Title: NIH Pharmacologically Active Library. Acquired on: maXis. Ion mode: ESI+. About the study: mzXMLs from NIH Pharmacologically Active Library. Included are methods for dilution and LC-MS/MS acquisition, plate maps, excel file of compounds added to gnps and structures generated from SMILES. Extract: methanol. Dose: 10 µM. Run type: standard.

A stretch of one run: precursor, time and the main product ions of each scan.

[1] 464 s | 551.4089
114.1021 49
122.0977 41
135.0365 45
171.1140 45
177.1626 53
186.0238 45
231.1397 47
250.1116 55
254.1538 50
284.1508 46
313.8923 49
335.7349 49
356.2693 57
383.2354 45
385.1783 71
429.3126 40
441.2008 49
463.2982 45
498.2455 50
501.3063 46
507.2643 61
507.3573 57
508.3722 43
510.3802 39
511.3699 44
519.2994 57
527.4774 40
548.5096 50
548.8546 70
549.3303 47
549.4075 45
551.4143 100

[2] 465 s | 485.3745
109.1023 58
122.0581 51
135.1128 43
149.1368 51
177.1732 57
182.9042 51
184.0959 42
187.1493 58
195.0956 40
201.0367 45
201.1665 47
221.8335 45
247.2397 44
268.3005 40
271.2394 40
272.1942 53
273.1637 48
277.2481 49
314.1956 40
336.1881 58
345.3653 40
353.2963 39
363.1755 47
375.3087 61
400.3961 44
422.3059 48
437.3338 45
438.4625 44
441.3430 68
445.2696 51
448.2650 55
469.4448 47
482.4713 53
483.3385 52
483.3962 100
483.4335 74

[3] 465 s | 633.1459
61.9280 14
121.0924 13
122.1020 12
190.1646 16
207.0267 15
209.0065 14
209.0305 14
219.1882 13
223.0565 16
224.0653 12
225.0426 12
226.0518 16
226.9676 15
227.0411 15
252.9620 13
270.9815 12
281.0535 14
283.0359 26
284.0466 14
286.0057 15
287.0058 12
293.1112 12
298.3102 12
299.0567 13
300.0591 12
301.0595 22
303.0592 12
327.9648 12
349.1780 13
355.0667 22
356.0673 17
558.5491 12
589.4948 14
631.3959 49
631.4327 33
633.1476 100

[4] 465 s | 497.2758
88.0787 46
109.0981 42
122.0976 44
158.9652 48
168.0838 47
189.1258 45
190.1619 41
199.1587 55
209.8773 57
231.1184 43
233.1532 48
245.1535 37
286.8882 49
297.1391 46
299.9488 37
301.2221 37
310.2670 54
318.7809 38
339.1643 40
350.1681 52
363.2759 46
363.7616 37
379.2480 47
385.1586 37
387.2747 39
390.3359 46
407.3999 38
435.0722 41
439.9431 51
441.2036 100
451.4013 47
455.2874 43
470.2945 47
481.3700 40
482.2787 46
495.3720 41

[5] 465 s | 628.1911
119.0510 22
147.0609 22
150.0423 21
151.0366 23
181.9767 25
202.0849 23
207.0275 78
208.0318 22
209.0880 23
213.0735 31
214.0763 22
214.1578 21
219.1042 32
223.0638 44
223.7824 24
224.0639 58
225.0393 75
227.0361 24
265.0136 23
266.9947 44
268.0006 33
275.1607 31
281.0477 65
282.0509 32
283.0455 41
285.0068 100
299.0600 66
341.0193 69
342.0162 25
355.0704 100
356.0714 41
359.0256 55
508.9825 23
624.6182 34
625.3940 26
625.6284 30

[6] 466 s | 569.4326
86.0303 40
99.1371 30
115.0502 27
120.0892 30
128.0621 36
131.0511 26
133.0845 28
157.1000 94
173.1245 29
202.1330 28
203.1445 28
207.0840 27
219.1687 60
220.1735 26
229.1889 29
236.1105 32
237.1239 31
249.1337 26
251.1392 98
291.1687 28
291.2027 30
348.2674 37
362.1425 29
363.2631 44
364.2782 56
385.2250 26
395.3776 28
457.3069 26
479.2500 26
487.3191 26
493.2504 28
498.4092 29
514.3807 31
550.5483 28
567.3704 87
569.4288 100

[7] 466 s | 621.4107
129.9892 19
163.1150 18
168.9287 18
188.9452 18
203.0623 26
207.0696 20
219.1793 20
235.0405 23
240.9552 20
242.9520 20
249.1115 24
265.9582 17
275.1244 20
283.2555 24
323.1132 19
331.1481 22
358.3760 21
389.2906 27
395.2430 18
405.4939 18
407.2232 22
452.1374 27
481.3132 19
520.4610 22
526.4081 19
533.0321 18
543.3751 22
545.3952 18
557.3737 17
570.2140 18
570.6703 18
583.2870 17
589.5818 20
617.4459 19
619.4019 19
621.4186 100

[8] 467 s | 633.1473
125.9164 21
149.1290 22
151.0411 28
177.0804 27
178.1148 21
184.8869 27
189.9149 21
207.0352 25
210.0445 24
223.0742 24
226.0527 31
240.9593 26
250.9715 23
265.0209 25
266.9816 24
268.0005 22
268.9839 25
269.9819 35
287.0161 26
289.3036 23
300.0568 39
301.0555 40
317.2332 27
358.0731 23
361.0219 23
370.2473 23
414.4605 26
442.3509 22
445.2735 24
498.2891 22
505.3292 23
507.3087 28
520.3428 24
603.4210 22
631.4379 36
633.1532 100

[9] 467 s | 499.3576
97.0966 20
109.0985 19
121.1033 22
130.0640 17
158.9601 28
163.1607 26
169.1900 16
182.8987 18
215.1580 18
226.1676 22
226.9465 20
246.1423 24
272.1578 18
284.0465 21
284.2915 18
330.3154 22
332.1919 16
349.1742 17
357.1147 18
358.2704 16
369.2081 22
371.1441 20
372.1685 19
385.3108 17
401.3083 23
441.2148 26
442.2169 15
443.2472 20
461.2823 23
466.4177 19
481.4309 16
496.3272 16
496.4659 16
496.8373 23
497.2749 100
497.3812 26

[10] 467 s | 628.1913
78.9014 25
147.1575 28
152.0285 24
180.0699 26
188.0843 26
189.0902 23
206.1569 25
207.0372 54
208.0302 22
213.0727 22
222.9524 26
223.0670 24
224.0613 25
225.0484 40
266.9962 39
281.0518 35
282.0475 31
285.0069 43
299.0557 22
300.0619 27
300.0935 22
303.0214 22
313.1801 22
345.1608 21
346.7757 24
355.0686 100
356.0713 44
357.0736 22
359.0224 39
393.2748 25
407.2113 29
437.2835 23
513.3383 21
515.3515 24
589.4603 21
625.5535 41

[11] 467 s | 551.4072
95.0908 80
115.9785 63
117.0829 61
128.8321 54
136.0676 65
149.0614 44
149.1319 51
172.1099 63
193.0077 63
218.1344 100
222.2782 49
229.1256 47
235.1297 54
257.1418 52
268.0005 54
273.1833 65
289.1784 51
295.1524 58
298.3463 65
308.1006 53
309.1985 51
349.1854 52
361.1809 51
422.3874 59
436.3808 47
451.2404 51
453.9462 54
485.9089 61
489.4120 47
489.9934 61
509.3746 49
510.7665 53
511.4016 46
533.8272 56
549.3405 85
549.3905 49

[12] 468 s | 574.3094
80.9872 15
109.0982 16
116.0155 60
118.0153 18
137.1339 17
157.0987 17
183.9043 20
203.1048 38
235.0554 17
257.0320 28
259.1684 23
291.0727 14
299.0485 25
305.0864 14
305.1906 17
333.0707 16
341.0903 29
347.1780 18
348.1709 15
349.1895 18
361.1312 25
403.2385 14
429.0942 19
431.1486 18
445.1909 27
445.4461 14
446.2050 23
447.1900 25
451.7188 16
487.2007 23
499.5077 13
530.3090 17
537.3072 100
543.2698 24
545.2951 16
559.3447 18

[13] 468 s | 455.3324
91.0530 12
116.8549 13
122.0955 12
124.0496 14
129.9870 14
175.0891 16
185.1643 13
189.0110 18
193.0134 13
212.1326 13
218.1935 15
233.2203 14
239.0897 13
282.2851 11
288.1169 12
310.1200 13
323.2637 19
339.0179 16
346.1631 11
359.0143 11
367.2932 13
390.0649 13
394.3377 11
398.2606 11
409.3147 14
411.4598 11
412.1384 16
412.2798 12
413.1775 11
413.2689 16
414.2705 12
429.2921 12
441.3682 17
452.4259 11
453.4263 15
455.3321 100

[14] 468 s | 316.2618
58.9969 8
105.0704 11
106.0861 9
107.0476 10
109.0607 12
132.0785 8
149.0542 9
154.0156 10
154.0625 11
156.9017 9
160.0664 12
174.0931 17
177.1097 10
188.1036 9
188.7976 9
189.0739 8
199.0128 9
202.1275 12
216.1373 13
230.1211 9
230.1516 33
241.0418 9
245.1728 19
259.1888 19
260.0548 18
260.2120 12
273.2058 9
285.1078 9
286.1270 9
286.2151 28
297.2319 10
298.9708 8
300.2315 58
301.2379 31
314.2521 8
316.2614 100

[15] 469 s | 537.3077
54.9782 3
115.0973 4
137.0960 3
139.0371 5
177.0701 5
186.1325 5
189.0385 4
215.7865 6
235.0569 4
243.2068 4
246.8864 4
251.0476 4
252.0410 5
287.0032 5
287.1381 4
307.1062 4
329.0944 4
331.0983 4
341.8311 6
343.2457 4
354.3524 4
380.6723 3
391.2689 5
401.9751 6
408.2405 6
408.7917 5
420.0678 5
441.2325 4
467.3904 4
489.9677 4
497.4194 4
516.6182 5
526.6782 5
529.3538 5
535.4020 4
537.3073 100

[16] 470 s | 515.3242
105.0656 17
115.0204 19
136.1166 30
137.1286 18
147.1167 17
175.9515 21
179.0273 18
197.0368 100
198.0397 20
211.9530 19
222.0947 18
227.0488 19
291.0784 43
308.1046 24
317.7232 17
319.2399 21
326.9819 22
347.1404 80
348.0376 16
348.1787 24
379.2329 26
386.1792 18
387.0402 20
403.2050 64
408.7836 17
408.8359 22
439.4261 18
456.3971 17
457.2109 27
458.2103 17
459.2317 18
460.2405 21
460.2704 18
466.3024 21
512.4163 18
513.4144 35

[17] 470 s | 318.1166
61.9344 14
78.9299 17
90.0322 15
98.9946 17
105.0448 33
105.0679 15
115.0631 19
117.0702 20
118.0759 15
120.0937 21
126.0119 25
130.8759 14
135.0800 16
142.0360 17
147.0853 15
154.0169 33
156.0112 31
167.0714 14
172.0814 14
192.0248 17
196.0743 24
197.0826 17
201.8504 14
202.0456 14
222.0976 24
224.2206 16
230.0397 18
242.0318 19
260.0576 100
261.0585 22
262.0520 40
264.0566 16
273.0864 15
300.0902 17
316.1184 52
316.2582 30

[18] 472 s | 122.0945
106.0630 91
106.9035 32
107.0106 14
107.0736 100
122.0932 52

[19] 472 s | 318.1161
105.0442 10
105.0696 15
107.0487 10
109.8771 8
112.9951 8
114.0124 9
133.0961 9
135.0874 8
141.0225 8
141.0722 9
142.0289 9
154.0164 18
186.1279 13
196.0755 15
197.0786 8
217.0220 11
219.0263 9
230.1588 15
234.0569 9
239.1297 8
246.1738 10
258.1996 9
260.0570 13
261.0603 11
262.0560 8
273.2888 9
277.1886 8
284.1970 10
300.1454 10
300.2309 52
300.8839 10
301.2349 29
301.2776 10
302.2374 9
316.2611 100
316.2957 8

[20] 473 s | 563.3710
115.0780 15
123.0784 25
130.9669 22
158.9728 15
179.0673 20
216.1491 17
223.1250 18
230.2480 15
234.9378 23
236.2239 14
239.0867 16
257.0974 21
259.2145 18
278.1437 20
284.0569 15
291.1139 13
310.3023 15
371.2386 15
427.4014 13
447.2543 15
452.3832 14
457.0392 18
460.2873 16
469.3458 15
503.3362 18
507.4259 15
519.2634 15
522.4175 15
523.4080 26
557.0030 14
560.3802 18
560.4931 15
561.2811 14
561.4008 42
561.5137 23
563.3716 100

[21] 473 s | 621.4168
219.1677 17
222.2488 20
222.9407 18
223.1191 20
243.1911 16
283.2423 17
299.1773 21
300.1076 18
328.2427 21
331.3258 17
332.1125 19
340.3569 26
343.0796 19
371.2710 22
435.2262 21
436.2025 17
463.7955 19
469.1604 25
489.3245 22
497.3082 21
510.3309 21
511.2485 26
531.3566 16
535.9360 24
539.8459 16
566.3664 17
568.3623 16
577.4185 18
595.3959 27
618.4557 18
618.5658 19
619.3940 54
619.4331 27
619.5898 20
619.8524 16
621.4184 100

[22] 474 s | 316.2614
89.0904 4
118.0759 3
132.0557 3
150.1961 3
157.1063 3
158.8023 4
170.8408 3
174.1307 3
175.0939 3
188.1010 5
188.8223 3
196.1257 4
197.0271 3
197.0812 5
202.1234 4
217.1364 3
229.1651 3
230.1546 4
231.1560 5
232.1649 4
233.0593 3
236.1138 4
244.1657 5
245.1762 5
252.1810 3
253.2726 3
260.1928 3
270.1874 5
285.2092 4
286.2203 18
287.2186 3
299.2119 3
300.2306 81
301.2339 41
302.2469 9
316.2616 100

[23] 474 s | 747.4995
121.0247 10
133.1007 10
139.9091 10
140.0693 10
184.8936 10
202.2550 10
205.0839 25
233.0825 10
250.8079 11
251.0255 10
251.0889 27
253.0952 9
287.2022 9
360.1646 9
387.2072 14
402.2704 15
424.7228 11
464.2493 15
480.3230 10
575.3384 13
631.4302 10
635.3729 10
639.4952 10
653.3114 14
684.2062 12
687.4716 14
693.3403 27
694.3506 13
695.3380 16
709.3748 100
710.3784 48
711.3792 34
742.8633 9
744.5024 12
744.5424 13
747.5063 39

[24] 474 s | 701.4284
115.0759 17
122.0977 23
165.9952 18
221.1494 23
221.1790 21
226.0392 18
266.1371 24
285.0107 21
299.0673 21
320.1259 23
331.9820 20
338.2196 17
344.1090 19
350.2094 18
352.8029 19
357.0551 20
364.2101 23
364.7877 17
392.0497 20
395.0615 18
414.2626 19
430.1051 19
485.2868 19
531.4439 21
540.3919 29
612.9000 23
614.4333 19
645.3663 29
646.3603 40
658.5144 18
669.4282 18
692.8811 18
699.4020 29
699.4531 27
699.5511 21
701.4299 100

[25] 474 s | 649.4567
101.0969 19
177.0825 19
199.1252 21
222.1599 18
223.0981 18
232.1274 22
234.1514 22
235.1270 18
236.1720 20
305.1672 20
311.0742 19
321.1666 25
357.7023 18
377.2200 22
397.4030 20
403.2250 20
465.2885 20
475.3066 19
477.3324 22
479.2926 24
488.0662 18
537.3260 20
538.3626 35
589.3795 18
590.3932 26
590.4527 18
591.3478 18
603.4042 26
607.4855 30
619.3323 19
620.3879 19
646.4001 21
647.4485 48
647.4917 24
647.5394 18
649.4572 100

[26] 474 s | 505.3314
98.9629 54
101.0589 60
119.0794 66
135.1152 47
138.1396 80
155.0648 56
160.0085 60
165.1347 53
172.1127 59
184.1663 86
200.0813 77
211.1858 64
219.0882 50
221.0872 69
241.1408 47
333.3252 94
339.2563 51
345.2767 59
349.1635 67
375.3359 53
377.2548 59
389.2203 53
393.1985 53
395.0852 69
401.2012 71
456.2610 50
457.1201 51
457.2776 51
465.2198 49
465.2670 69
468.2685 56
488.2949 70
502.3750 63
503.2828 57
503.3332 100
503.4523 63

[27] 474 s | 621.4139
107.0765 11
147.1215 15
164.1030 16
170.1002 13
205.1233 14
214.0911 13
221.1346 14
225.1215 12
233.2234 13
249.1306 13
253.1427 15
280.1324 12
311.3046 25
313.1665 16
331.1738 13
340.3460 14
393.2083 12
408.2606 12
419.1830 16
432.1177 15
435.6707 17
436.2401 12
459.2845 14
484.3577 14
526.9979 12
529.4498 13
553.4810 14
576.4052 12
579.4523 12
581.4624 20
583.4896 12
607.5457 14
619.3094 20
619.4096 30
619.4778 13
621.4146 100

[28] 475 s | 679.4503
150.0961 18
191.1597 21
204.1815 23
207.2102 19
242.1835 18
243.2192 21
251.0160 23
255.2530 17
265.1671 17
266.1728 19
269.1882 18
316.0897 22
383.1485 17
399.1428 19
415.2192 20
495.2668 34
497.2551 20
511.2675 52
512.2663 17
512.7574 24
539.5779 24
567.3276 21
568.3209 34
623.3958 20
635.5079 19
636.5240 18
654.9542 26
674.5826 19
676.4639 24
676.7090 20
677.3811 25
677.3929 29
677.4384 29
677.5250 30
677.9366 20
679.4594 100

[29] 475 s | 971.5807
219.1697 15
299.2045 10
335.2242 10
369.2026 14
551.3990 11
569.3598 12
591.3201 14
638.6640 11
663.4668 10
677.4297 10
685.4331 12
735.4319 10
829.4468 11
857.4398 26
858.4387 10
859.4614 11
860.4482 13
869.4995 18
870.5278 10
871.5286 16
881.4911 12
895.4989 13
895.6230 9
896.5141 24
896.5731 12
897.5070 100
898.5155 48
899.5219 21
927.5944 10
938.5911 39
939.5907 14
953.5795 15
954.5490 12
955.6021 9
969.5831 15
971.5851 45

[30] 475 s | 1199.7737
115.0757 3
119.8646 4
120.1175 3
180.1180 3
188.0843 3
219.1721 13
220.1792 3
255.7107 3
259.1690 7
329.2491 3
427.2445 3
471.2227 3
522.4651 4
536.3071 3
537.3891 8
538.3928 4
539.3228 3
539.4171 3
603.2303 3
665.0878 3
685.4308 14
686.4386 3
731.4167 3
771.4772 3
896.5967 3
897.5760 3
899.5745 3
921.5800 5
922.5775 4
922.6946 3
1143.8812 3
1195.7448 9
1196.7427 9
1196.7513 14
1197.7594 43
1199.7665 100

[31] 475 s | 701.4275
133.0661 7
161.1205 8
190.1151 7
195.0982 10
221.0810 8
223.0861 8
247.1487 8
277.1252 8
310.1266 10
329.2357 12
335.2060 8
363.1998 7
374.3796 9
391.2800 7
403.2644 7
436.3142 9
440.2143 7
449.2723 7
453.9631 9
463.5463 8
481.2562 9
556.9318 8
562.3466 8
585.4182 7
590.3696 12
597.3297 7
601.3253 10
615.3899 7
645.3585 15
646.3568 14
646.3892 8
648.3682 8
648.4240 9
658.5287 7
699.4420 28
701.4235 100

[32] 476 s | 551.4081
65.9316 28
79.9409 32
95.0792 26
109.0980 26
152.1414 28
162.1428 32
172.1124 40
200.0303 34
211.1334 30
252.0556 32
261.1855 30
262.1255 30
267.0075 40
271.1507 28
276.2678 41
289.2867 35
298.3482 35
299.0703 39
299.3732 40
302.2523 27
317.2013 30
321.6942 30
356.2238 30
382.1020 34
412.2268 29
426.7797 31
441.2087 27
452.4547 38
496.2917 30
509.3747 57
512.4018 32
532.5081 31
548.3393 28
549.2851 66
549.3477 28
551.4059 100

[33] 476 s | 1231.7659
219.1774 15
259.1672 16
369.1939 14
413.2205 14
569.3657 15
589.3785 15
631.3908 14
685.4246 17
689.3893 13
703.4167 26
704.4307 21
719.3951 18
733.4342 28
735.4151 14
896.5258 13
937.5329 20
937.5869 23
938.5599 16
954.5485 21
955.5293 22
993.6075 16
994.5997 21
995.6088 12
1026.6110 21
1119.6370 18
1155.6899 19
1156.6912 27
1157.6946 38
1158.6926 42
1159.7008 12
1175.6814 23
1198.7583 92
1199.7593 64
1200.7573 51
1214.7815 14
1231.7676 100

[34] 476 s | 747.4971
117.0908 13
133.1051 12
147.0826 10
155.0521 9
161.0985 9
187.0721 10
205.0822 28
206.0855 12
219.1262 8
221.0869 8
223.0980 11
233.0805 15
251.0892 43
252.0940 11
269.1013 30
270.1044 8
291.1618 8
351.1084 10
463.2240 11
523.2471 8
524.2234 8
575.3457 12
576.3391 25
577.3652 8
635.3787 19
687.4817 14
688.4815 17
693.3557 42
694.3465 12
695.3589 18
709.3785 81
710.3770 50
711.3719 27
744.5194 12
745.5315 13
747.4974 100

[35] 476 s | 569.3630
97.0985 28
107.0867 34
111.0799 23
150.8503 23
154.1439 28
167.0094 26
171.1164 25
173.1324 25
233.2169 29
233.9014 31
236.1165 28
247.2395 30
252.1300 31
263.1545 23
277.1485 25
293.1792 29
327.2225 26
363.2681 23
368.3539 23
369.9180 28
370.2205 32
377.7028 28
437.2834 25
441.2213 24
453.2679 26
464.5668 23
508.9328 23
513.4464 26
525.3969 24
529.4444 23
530.3695 31
531.3687 25
567.2386 28
567.3572 50
567.4626 40
569.3596 100

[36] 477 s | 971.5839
257.0779 15
292.2461 12
299.2113 11
301.1703 29
313.2047 12
324.7214 13
369.1973 20
413.2320 15
443.2417 17
459.2337 22
460.2416 18
460.3933 12
466.1620 14
473.2449 19
502.2643 11
677.3868 26
685.4184 12
686.4340 11
689.4001 15
694.3685 21
703.4144 41
720.4100 17
734.4199 23
735.4203 14
752.4271 14
840.1890 12
895.5569 16
897.5046 22
897.5519 12
936.5427 13
937.5575 15
938.5860 100
939.5903 48
940.5889 15
969.5783 19
971.5878 81

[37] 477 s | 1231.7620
197.1077 10
369.2019 10
414.2312 12
436.1021 10
443.2365 11
564.4440 12
569.3579 26
631.3957 11
685.4290 14
686.4476 21
703.4200 13
704.4335 17
719.3893 13
883.5659 10
993.6044 24
994.6075 20
995.6130 17
1027.6415 13
1032.0679 10
1117.6385 13
1155.6223 13
1155.7001 10
1156.6887 30
1157.6984 30
1158.7001 13
1175.7067 13
1183.7458 12
1184.7281 10
1198.7697 59
1199.7699 63
1199.8899 10
1200.7755 18
1201.7253 13
1214.7574 13
1229.2690 12
1231.7693 100

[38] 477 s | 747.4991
133.1016 7
135.1127 5
189.0875 7
205.0874 32
206.0872 9
223.0942 6
233.0809 11
233.9404 5
251.0907 56
252.0914 6
253.0995 9
269.0971 6
270.1015 6
291.1074 6
320.1823 5
331.1297 6
354.1269 7
403.1997 6
442.2812 7
463.2265 7
481.2997 6
515.3365 7
575.3484 18
635.3701 11
660.4146 6
687.4720 12
688.5004 8
690.5089 7
693.3483 11
694.3460 8
709.0839 6
709.3766 100
710.3752 29
711.3806 29
744.5205 10
747.4948 77

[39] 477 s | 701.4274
133.0982 22
169.9519 17
177.0882 30
181.1291 21
190.0163 17
210.0098 17
212.0482 15
221.1490 17
245.2343 15
329.2351 30
332.2135 16
366.2025 22
373.3289 17
384.1746 16
406.0309 17
487.2346 18
509.2650 20
512.4050 15
530.7320 20
590.3259 16
598.4149 15
617.3796 19
645.3357 22
645.3799 27
646.3719 75
653.2985 15
676.4230 16
685.5019 17
690.4824 18
696.4365 15
698.1236 18
698.4392 25
699.3804 23
699.4178 19
699.4614 15
701.4310 100

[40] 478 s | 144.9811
97.0143 4
103.9525 100
105.9499 40
106.0676 34
109.8562 55
121.9638 68
123.9587 34
130.0596 36
131.0557 17
131.9609 68
133.9560 33
